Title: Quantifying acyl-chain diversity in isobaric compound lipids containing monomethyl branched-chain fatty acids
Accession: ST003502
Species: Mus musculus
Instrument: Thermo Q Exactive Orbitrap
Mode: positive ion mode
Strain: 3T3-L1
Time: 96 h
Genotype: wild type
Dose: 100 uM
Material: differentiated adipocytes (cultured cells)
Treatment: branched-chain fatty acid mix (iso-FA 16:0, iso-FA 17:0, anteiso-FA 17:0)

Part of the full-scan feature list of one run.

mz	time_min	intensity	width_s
847.6642	23.56	6.5e5	9
466.3793	23.56	4.3e5	83
840.7073	23.57	3.3e6	9
537.5230	23.57	9.0e5	6
369.3356	23.57	8.7e5	7
642.6019	23.57	6.9e5	6
790.7528	23.57	6.4e5	3
491.4087	23.57	5.5e5	13
759.5890	23.58	8.1e5	16
899.7647	23.60	3.4e5	9
760.5867	23.61	1.5e6	3
682.5969	23.61	1.0e6	3
710.6282	23.61	8.2e5	7
654.5657	23.61	8.1e5	3
736.6439	23.61	6.2e5	4
762.6598	23.61	4.9e5	4
664.4576	23.61	4.6e5	7
565.5663	23.61	4.3e5	4
782.7197	23.63	1.2e6	17
439.3776	23.63	7.1e5	12
942.7545	23.63	3.2e5	6
890.7809	23.63	3.1e5	9
717.5991	23.64	1.0e6	8
546.3997	23.64	3.1e5	34
883.7402	23.66	1.4e6	28
858.7564	23.66	1.1e6	9
837.6371	23.66	9.6e5	8
892.7929	23.66	6.2e5	14
545.4558	23.66	3.7e5	10
1574.4292	23.66	3.7e5	4
391.3102	23.66	3.0e5	10
886.7858	23.67	1.5e6	8
872.7705	23.67	1.4e6	9
887.6936	23.67	7.6e5	8
1530.2895	23.67	3.1e5	8
828.7063	23.68	3.0e6	18
413.2655	23.68	2.5e6	13
900.8029	23.68	9.3e5	9
833.6616	23.68	3.9e5	15
867.7808	23.70	4.7e5	7
897.6932	23.73	2.9e6	7
920.7669	23.73	6.9e5	6
948.8015	23.73	4.2e5	7
934.7845	23.73	3.9e5	3
913.6674	23.73	3.4e5	6
871.6777	23.74	1.1e6	8
962.8161	23.74	3.8e5	5
840.7599	23.74	3.2e5	7
908.7541	23.76	5.9e5	11
877.6498	23.76	3.7e5	10
547.4714	23.77	3.1e6	9
825.6359	23.77	2.8e6	10
787.6793	23.77	5.0e5	8
654.5668	23.77	4.5e5	4
1596.3360	23.79	1.0e6	7
867.6208	23.79	3.2e5	12
561.4870	23.80	1.3e6	7
201.1753	23.80	3.3e5	9
493.4247	23.81	1.1e6	9
383.3511	23.81	3.7e5	8
535.4718	23.83	2.8e6	8
519.4401	23.83	2.7e6	7
1570.3208	23.83	1.8e6	9
1544.3039	23.83	1.5e6	9
481.4244	23.83	1.1e6	9
796.7345	23.83	1.0e6	29
761.6640	23.83	5.1e5	6
799.6209	23.84	2.0e6	11
918.7532	23.84	9.6e5	10
1518.2885	23.84	7.7e5	6
773.6049	23.84	7.4e5	9
699.5949	23.84	3.5e5	13
847.6774	23.86	2.3e6	14
479.4090	23.86	7.0e5	16
509.4562	23.86	5.0e5	5
453.3930	23.86	5.0e5	13
908.7908	23.86	3.7e5	9
898.7850	23.86	3.6e5	12
868.6241	23.86	3.1e5	13
505.4247	23.87	5.1e5	8
913.8009	23.87	4.0e5	11
810.7473	23.89	9.5e5	24
731.6155	23.89	7.6e5	9
859.6785	23.89	7.1e5	9
413.2655	23.93	1.9e6	10
851.6525	23.93	5.1e5	8
835.6773	23.94	3.7e6	8
479.3920	23.96	2.9e6	195
897.7591	23.96	2.4e6	9
493.4075	23.96	1.3e6	235
900.8016	23.96	9.4e5	15
914.8171	23.96	7.8e5	8
924.7992	23.96	7.4e5	7
938.8173	23.96	7.4e5	8
872.7432	23.97	9.6e5	6
910.7859	23.97	6.5e5	6
889.6660	23.97	6.4e5	6
912.8004	23.97	5.4e5	15
952.8313	23.97	5.2e5	6
1584.3328	23.97	3.2e5	6
899.7090	23.99	1.1e6	7
1548.3270	23.99	3.2e5	3
1558.3187	23.99	3.1e5	9
787.6217	24.00	8.1e5	5
745.6305	24.00	5.7e5	6
496.4432	24.00	3.2e5	5
549.4876	24.01	1.8e6	4
523.4710	24.03	4.1e5	6
885.6927	24.04	1.2e6	10
911.7062	24.04	7.7e5	5
801.6932	24.09	3.0e6	8
204.6792	24.09	1.5e6	9
311.2573	24.09	1.2e6	11
797.7209	24.09	8.2e5	5
237.2206	24.09	8.1e5	8
204.9300	24.09	7.7e5	9
204.8068	24.10	5.6e5	4
775.6827	24.11	2.1e6	8
1594.3957	24.11	7.2e5	7
219.2103	24.11	5.4e5	5
1598.3516	24.13	3.0e6	11
575.5019	24.13	2.0e6	8
826.6884	24.13	1.6e6	12
898.7614	24.13	6.7e5	8
793.6486	24.14	2.3e6	8
493.4242	24.16	3.4e6	8
495.4403	24.16	3.0e6	8
1572.3363	24.16	2.6e6	9
533.4563	24.16	1.2e6	9
813.6369	24.17	3.2e6	9
766.6183	24.17	1.3e6	7
1546.3177	24.17	1.0e6	8
787.6222	24.17	6.1e5	9
873.6932	24.18	1.3e6	9
788.6248	24.18	5.2e5	6
799.6679	24.20	3.6e6	13
550.4911	24.20	2.6e6	8
764.6756	24.20	1.6e6	3
880.7939	24.20	8.1e5	9
577.5182	24.20	5.3e5	13
1650.3820	24.20	4.5e5	8
914.8159	24.21	3.3e6	9
886.7884	24.21	1.5e6	14
901.8047	24.21	1.4e6	13
523.4714	24.21	1.3e6	8
929.8357	24.21	1.3e6	10
573.4869	24.21	1.3e6	9
467.4086	24.21	9.2e5	8
835.6772	24.21	8.1e5	8
810.7525	24.23	1.7e6	8
745.6297	24.23	8.2e5	7
854.7786	24.23	6.1e5	7
590.4248	24.23	4.9e5	14
865.6659	24.24	9.8e5	9
1651.3835	24.24	5.9e5	7
952.8305	24.24	5.2e5	9
900.8015	24.26	2.2e6	11
928.8307	24.26	1.9e6	10
450.3572	24.26	1.4e6	13
887.7899	24.26	9.7e5	10
844.6538	24.26	7.4e5	6
468.4127	24.26	4.6e5	4
764.5739	24.26	4.4e5	8
944.7665	24.26	3.5e5	6
399.3464	24.26	3.3e5	9
209.0804	24.27	1.0e6	20
413.2655	24.27	8.3e5	9
930.8401	24.27	5.0e5	5
1560.3322	24.27	4.0e5	5
915.7270	24.27	3.9e5	8
552.5062	24.27	3.4e5	3
750.5566	24.27	3.3e5	7
492.4041	24.28	3.2e6	14
436.3413	24.28	2.5e6	13
479.3919	24.28	2.3e6	14
1586.3504	24.28	7.2e5	8
889.7117	24.28	5.2e5	8
913.7260	24.28	3.1e5	4
910.7737	24.30	1.8e6	8
887.7118	24.30	1.7e6	9
383.3303	24.30	7.5e5	7
1612.3646	24.30	7.2e5	9
1638.3791	24.30	4.2e5	8
722.5047	24.30	3.7e5	6
861.6920	24.31	1.8e6	10
866.7767	24.31	5.7e5	6
927.8163	24.31	5.4e5	4
545.4566	24.31	5.4e5	6
802.6378	24.31	5.0e5	4
1640.3866	24.31	3.6e5	6
806.6430	24.33	2.0e6	5
787.6663	24.33	9.0e5	6
866.8089	24.33	7.1e5	3
1587.3534	24.33	6.3e5	8
563.5028	24.34	2.1e6	5
825.7686	24.34	6.9e5	14
1549.3361	24.34	5.5e5	4
508.4436	24.34	5.2e5	7
448.3494	24.34	4.7e5	11
757.7020	24.36	7.4e5	6
